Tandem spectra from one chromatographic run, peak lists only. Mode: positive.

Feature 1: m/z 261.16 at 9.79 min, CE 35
BEGIN PEAKS
- 84.0782	10
- 129.0423	56
- 146.8543	4
- 156.9875	5
- 198.1583	4
- 199.0573	1
- 218.9786	1
- 220.0455	3
- 225.0174	14
- 226.1180	40
- 235.2899	4
- 238.7603	7
- 243.0693	32
- 244.0903	100
- 251.7995	3
END PEAKS

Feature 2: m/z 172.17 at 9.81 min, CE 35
BEGIN PEAKS
- 112.9836	5
- 115.0920	2
- 125.8480	4
- 130.9048	100
- 133.1155	1
- 135.1445	2
- 143.1497	2
- 149.9712	1
- 152.0501	4
- 153.9275	4
- 158.1898	4
- 162.8073	15
- 165.8704	25
END PEAKS

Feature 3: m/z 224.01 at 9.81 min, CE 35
BEGIN PEAKS
- 81.0695	6
- 127.8465	3
- 129.1044	13
- 147.1938	7
- 152.0531	2
- 182.9202	100
- 190.8926	44
- 196.1054	6
- 206.0866	6
- 207.1180	53
- 210.2144	13
- 216.1347	19
- 218.1791	5
END PEAKS

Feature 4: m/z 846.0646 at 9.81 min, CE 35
BEGIN PEAKS
- 227.6068	34
- 278.0906	14
- 642.0404	31
- 736.3499	100
END PEAKS

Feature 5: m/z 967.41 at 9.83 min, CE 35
BEGIN PEAKS
- 403.8057	46
- 776.4439	100
END PEAKS

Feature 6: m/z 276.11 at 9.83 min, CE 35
BEGIN PEAKS
- 128.9416	4
- 144.8668	1
- 146.9544	3
- 186.0719	5
- 195.0222	6
- 203.9204	3
- 222.0333	3
- 231.9831	3
- 234.9899	2
- 240.2155	9
- 251.8213	11
- 254.3055	1
- 258.2029	100
- 259.2532	7
- 267.0834	55
- 267.8468	8
- 270.3054	4
END PEAKS

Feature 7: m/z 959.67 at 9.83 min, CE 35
BEGIN PEAKS
- 371.7660	62
- 447.6933	100
- 940.8190	51
END PEAKS

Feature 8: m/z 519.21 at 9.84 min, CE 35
BEGIN PEAKS
- 175.0077	2
- 267.1743	22
- 268.1552	3
- 281.2274	7
- 324.9785	6
- 353.1505	14
- 357.0692	43
- 357.7010	6
- 358.4070	6
- 360.0109	4
- 362.3868	6
- 371.4572	3
- 404.4763	2
- 421.0894	4
- 429.1183	6
- 438.2448	100
- 439.8365	6
- 444.0603	5
- 465.6579	11
- 482.2055	2
- 483.4643	3
- 484.2433	4
- 490.2153	9
- 501.2956	38
- 502.5673	14
END PEAKS

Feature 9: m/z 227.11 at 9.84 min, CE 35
BEGIN PEAKS
- 110.0831	6
- 137.8516	5
- 153.9375	1
- 156.0855	5
- 179.9906	9
- 181.1471	1
- 192.0827	4
- 209.0447	30
- 210.0488	100
END PEAKS

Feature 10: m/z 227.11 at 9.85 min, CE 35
BEGIN PEAKS
- 110.0102	8
- 137.8392	6
- 156.0876	7
- 180.0421	9
- 181.0683	2
- 191.9002	2
- 209.0982	31
- 210.1082	100
END PEAKS

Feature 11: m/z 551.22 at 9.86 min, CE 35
BEGIN PEAKS
- 305.2615	45
- 335.1541	73
- 353.3463	6
- 515.2610	100
- 533.3915	80
END PEAKS

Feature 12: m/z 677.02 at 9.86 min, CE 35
BEGIN PEAKS
- 400.9182	19
- 415.2629	7
- 440.3217	15
- 450.2659	39
- 473.1910	32
- 580.9347	38
- 586.2993	28
- 640.8788	36
- 659.4739	58
- 668.1518	100
END PEAKS

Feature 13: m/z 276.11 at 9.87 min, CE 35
BEGIN PEAKS
- 129.0163	9
- 129.8876	3
- 146.8905	4
- 148.0084	4
- 186.1263	10
- 195.0210	31
- 234.8745	1
- 240.2194	3
- 252.9592	1
- 257.1443	4
- 258.1897	78
- 259.2363	5
- 267.1252	100
- 267.8539	15
END PEAKS

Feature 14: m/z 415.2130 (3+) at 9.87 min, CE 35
BEGIN PEAKS
- 167.1108	17
- 199.9096	6
- 297.4041	11
- 319.1888	3
- 362.0121	2
- 398.4729	2
- 403.9883	11
- 409.6045	13
- 457.0140	10
- 465.5082	30
- 482.4366	6
- 512.4173	23
- 521.1196	100
- 529.8852	35
- 556.7465	32
- 557.4748	18
- 561.3717	3
- 564.8165	10
- 566.0099	40
- 577.7249	5
- 613.9542	15
- 740.3550	2
- 917.5878	13
- 1076.7833	1
END PEAKS

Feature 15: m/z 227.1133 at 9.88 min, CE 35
BEGIN PEAKS
- 109.9728	6
- 137.9388	6
- 156.0204	5
- 180.0622	8
- 181.0903	2
- 192.0800	2
- 209.1077	30
- 210.0533	100
END PEAKS

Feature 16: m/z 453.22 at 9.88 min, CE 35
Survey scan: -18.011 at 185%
BEGIN PEAKS
- 210.0266	33
- 227.1000	100
- 430.9408	15
- 435.2640	24
END PEAKS

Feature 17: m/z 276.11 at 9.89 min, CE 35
BEGIN PEAKS
- 101.0430	1
- 113.9671	2
- 129.1500	6
- 145.0410	8
- 147.0501	2
- 148.0546	3
- 162.9757	1
- 186.1012	1
- 194.9618	12
- 222.1957	2
- 234.8572	1
- 236.2848	7
- 240.2997	6
- 258.2022	64
- 259.2276	11
- 267.0912	100
- 268.2314	5
END PEAKS

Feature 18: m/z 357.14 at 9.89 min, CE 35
BEGIN PEAKS
- 144.9726	2
- 162.8162	4
- 195.1508	5
- 235.2798	3
- 249.1524	6
- 252.2209	3
- 267.1677	91
- 271.0065	3
- 276.1179	100
- 276.7978	4
- 278.1541	1
- 291.2256	1
- 305.1064	4
- 316.1247	2
- 324.9733	6
- 335.3015	9
- 339.2568	7
- 340.3323	5
- 345.8784	3
- 348.0699	53
- 349.1651	6
END PEAKS

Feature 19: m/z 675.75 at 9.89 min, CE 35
BEGIN PEAKS
- 208.9860	25
- 219.1808	14
- 657.5942	78
- 673.1309	100
END PEAKS

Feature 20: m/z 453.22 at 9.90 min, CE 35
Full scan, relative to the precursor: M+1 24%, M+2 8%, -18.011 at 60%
BEGIN PEAKS
- 155.8271	2
- 181.2717	3
- 210.2523	10
- 227.0417	100
END PEAKS

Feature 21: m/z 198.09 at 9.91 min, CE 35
BEGIN PEAKS
- 83.0737	2
- 92.9498	2
- 97.0332	3
- 109.8463	23
- 114.0757	4
- 124.9253	2
- 138.0215	3
- 151.9324	27
- 180.0370	100
- 184.7983	2
- 186.1134	6
- 189.1227	2
END PEAKS

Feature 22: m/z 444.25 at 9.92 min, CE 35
BEGIN PEAKS
- 180.8844	5
- 225.9477	11
- 227.1517	100
- 244.1214	28
- 425.5077	30
END PEAKS

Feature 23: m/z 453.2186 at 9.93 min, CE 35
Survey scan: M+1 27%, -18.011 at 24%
BEGIN PEAKS
- 164.1831	3
- 179.9807	1
- 210.0336	10
- 227.1688	100
- 444.8659	5
END PEAKS

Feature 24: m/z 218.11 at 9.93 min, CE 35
BEGIN PEAKS
- 83.8827	3
- 101.1200	1
- 110.1408	2
- 129.0239	24
- 143.9217	1
- 147.0161	2
- 179.9536	4
- 195.1952	11
- 200.1812	100
- 201.1023	25
- 203.7802	1
- 210.1956	36
END PEAKS

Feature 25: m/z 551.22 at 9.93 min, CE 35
BEGIN PEAKS
- 168.1288	3
- 226.8352	16
- 305.1913	100
- 317.2100	11
- 335.2035	73
- 353.2415	6
- 497.5397	3
- 515.2573	95
- 533.3188	100
END PEAKS

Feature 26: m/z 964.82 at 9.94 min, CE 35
BEGIN PEAKS
- 446.9798	98
- 715.7430	100
END PEAKS

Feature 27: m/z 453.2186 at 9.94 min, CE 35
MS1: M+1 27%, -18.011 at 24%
BEGIN PEAKS
- 210.3298	3
- 211.0996	16
- 227.0111	90
- 228.1272	100
- 370.5550	5
END PEAKS

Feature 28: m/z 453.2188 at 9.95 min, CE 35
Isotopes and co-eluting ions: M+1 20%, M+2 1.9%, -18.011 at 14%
BEGIN PEAKS
- 180.1114	2
- 210.0294	4
- 227.1134	100
- 228.0562	77
- 360.0161	2
- 435.3820	2
END PEAKS

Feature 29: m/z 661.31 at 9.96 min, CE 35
BEGIN PEAKS
- 435.2960	72
- 533.3050	15
- 580.6707	100
END PEAKS

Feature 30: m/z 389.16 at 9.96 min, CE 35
BEGIN PEAKS
- 226.9834	7
- 243.1213	1
- 252.0811	1
- 261.1938	2
- 305.1953	60
- 313.2302	2
- 317.1678	2
- 335.2402	57
- 353.1376	62
- 371.1844	100
- 372.2519	2
- 379.8427	3
END PEAKS

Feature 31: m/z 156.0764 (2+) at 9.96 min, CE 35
BEGIN PEAKS
- 94.8313	3
- 109.9431	100
- 111.9131	2
- 133.6461	5
- 175.1697	12
END PEAKS

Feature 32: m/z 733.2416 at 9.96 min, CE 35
BEGIN PEAKS
- 463.0219	28
- 506.2506	100
- 507.1028	96
- 555.5733	55
END PEAKS

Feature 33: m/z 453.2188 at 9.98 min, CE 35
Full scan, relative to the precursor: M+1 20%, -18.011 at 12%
BEGIN PEAKS
- 156.0187	7
- 164.1291	1
- 181.0149	1
- 182.0983	3
- 209.1791	1
- 210.1919	18
- 211.2340	3
- 227.0486	100
- 228.1869	98
- 285.2722	1
- 436.1839	5
END PEAKS

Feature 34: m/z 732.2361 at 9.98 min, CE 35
BEGIN PEAKS
- 409.8283	6
- 463.2512	24
- 506.0677	8
- 507.1896	100
END PEAKS

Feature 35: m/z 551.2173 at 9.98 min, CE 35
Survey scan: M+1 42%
BEGIN PEAKS
- 181.1508	4
- 227.2231	12
- 239.2149	2
- 287.0941	1
- 305.1252	57
- 317.3505	3
- 335.1635	89
- 353.3192	5
- 368.3956	3
- 371.2493	3
- 389.1807	2
- 406.7454	7
- 443.1913	2
- 449.2533	2
- 497.2866	5
- 515.1959	100
- 515.8359	3
- 533.3222	84
END PEAKS

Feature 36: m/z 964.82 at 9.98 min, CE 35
BEGIN PEAKS
- 612.9711	100
- 948.9804	29
END PEAKS

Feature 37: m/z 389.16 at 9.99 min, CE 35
BEGIN PEAKS
- 210.2375	1
- 227.0995	4
- 299.3362	1
- 305.1552	42
- 314.7373	1
- 317.1821	1
- 335.1517	59
- 353.0684	62
- 371.2046	100
- 372.3562	2
END PEAKS

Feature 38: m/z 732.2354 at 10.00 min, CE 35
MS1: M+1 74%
BEGIN PEAKS
- 323.4382	3
- 342.6497	7
- 419.3420	8
- 506.0285	19
- 507.2946	100
END PEAKS

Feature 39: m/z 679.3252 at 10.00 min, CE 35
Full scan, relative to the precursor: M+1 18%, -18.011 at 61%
BEGIN PEAKS
- 212.9156	56
- 332.4520	100
- 449.3910	99
- 660.4516	65
END PEAKS

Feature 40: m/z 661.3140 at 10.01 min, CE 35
BEGIN PEAKS
- 435.1786	90
- 515.3338	58
- 524.0768	79
- 613.8152	100
END PEAKS

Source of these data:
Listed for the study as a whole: food metagenome, blank sample
MS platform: LTQ-FT (Thermo Fisher Scientific)
Sample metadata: organism: food metagenome; food: Pork hum
Dataset: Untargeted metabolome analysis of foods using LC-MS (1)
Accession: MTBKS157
